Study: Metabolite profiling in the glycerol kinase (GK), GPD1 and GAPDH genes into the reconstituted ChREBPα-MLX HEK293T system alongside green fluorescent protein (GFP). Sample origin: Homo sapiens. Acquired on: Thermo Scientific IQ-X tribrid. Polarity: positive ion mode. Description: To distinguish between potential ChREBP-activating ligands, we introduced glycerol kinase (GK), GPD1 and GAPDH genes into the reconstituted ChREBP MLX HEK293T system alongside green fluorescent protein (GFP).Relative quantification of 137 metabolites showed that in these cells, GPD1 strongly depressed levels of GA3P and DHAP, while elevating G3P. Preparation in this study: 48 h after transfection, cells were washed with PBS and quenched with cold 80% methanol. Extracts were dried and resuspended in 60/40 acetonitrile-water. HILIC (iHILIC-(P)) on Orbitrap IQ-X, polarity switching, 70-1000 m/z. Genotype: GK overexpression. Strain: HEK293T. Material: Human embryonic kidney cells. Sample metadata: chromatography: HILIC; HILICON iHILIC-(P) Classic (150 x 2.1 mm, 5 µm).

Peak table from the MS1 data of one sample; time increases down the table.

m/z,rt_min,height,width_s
74.097,13.08,5.7e5,86
74.097,13.14,5.2e5,10
144.113,13.27,3.9e4,15
252.164,13.35,2.3e5,11
74.097,13.43,6.2e5,10
74.097,13.65,6.5e5,25
124.087,14.04,4.2e5,90
101.071,14.06,1.1e5,128
74.097,14.09,5.5e5,39
85.076,14.09,1.2e5,113
188.176,14.09,1.0e5,56
218.187,14.12,4.3e5,43
74.097,14.17,4.3e5,8
119.082,14.23,5.6e4,61
111.092,14.23,4.7e4,154
103.087,14.45,1.2e5,84
87.092,14.45,5.9e4,71
126.103,14.45,4.1e4,87
176.876,14.50,5.8e4,100
160.902,14.61,1.2e5,101
184.074,14.67,5.8e5,5
104.107,14.67,5.3e5,5
162.113,14.67,3.7e5,6
147.077,14.67,2.7e5,8
146.118,14.67,1.2e5,5
130.050,14.67,1.0e5,8
175.119,14.67,7.3e4,7
148.061,14.67,5.9e4,5
152.022,14.67,5.7e4,7
133.074,14.67,5.7e4,6
355.155,14.67,3.6e4,41
266.866,14.67,3.5e4,10
146.165,14.69,1.0e5,129
113.107,14.69,3.9e4,79
140.972,14.75,6.4e4,11
180.964,14.75,3.7e4,12
250.082,14.77,8.3e4,17
128.943,14.77,3.8e4,23
186.912,14.77,3.8e4,15
226.905,14.80,7.5e4,18
